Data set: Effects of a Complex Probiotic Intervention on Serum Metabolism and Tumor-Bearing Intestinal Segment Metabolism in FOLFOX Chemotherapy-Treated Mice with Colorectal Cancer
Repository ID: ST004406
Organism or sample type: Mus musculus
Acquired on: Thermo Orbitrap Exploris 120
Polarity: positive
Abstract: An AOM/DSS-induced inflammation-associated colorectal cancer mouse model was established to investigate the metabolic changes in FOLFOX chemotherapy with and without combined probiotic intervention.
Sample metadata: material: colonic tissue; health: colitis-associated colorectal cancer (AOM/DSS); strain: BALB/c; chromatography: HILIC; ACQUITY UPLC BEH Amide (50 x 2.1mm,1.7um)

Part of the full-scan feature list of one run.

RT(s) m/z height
105 606.294 1.6e6
105 518.360 1.6e6
105 590.320 1.5e6
105 87.044 1.5e6
105 158.012 7.4e5
105 550.385 4.1e5
105 711.542 3.7e5
105 200.996 3.7e5
105 727.514 3.5e5
105 267.072 3.4e5
105 76.618 2.3e5
105 199.039 1.6e5
105 101.107 1.4e5
105 699.539 1.3e5
105 139.123 1.1e5
105 409.198 1.1e5
106 566.321 2.0e6
106 516.342 2.0e6
106 183.061 1.2e6
106 142.035 1.1e6
106 532.316 1.0e6
106 147.091 8.6e5
106 564.413 7.1e5
106 697.524 6.6e5
106 130.159 4.7e5
106 111.091 2.7e5
106 584.335 1.9e5
106 158.972 1.6e5
106 136.940 1.2e5
106 156.149 1.0e5
106 582.294 2.0e6
106 548.370 1.6e6
106 530.300 1.1e6
106 608.463 9.9e5
106 279.079 6.7e5
106 418.316 6.2e5
106 673.528 6.2e5
106 1049.692 4.1e5
106 98.975 2.8e5
106 178.133 2.3e5
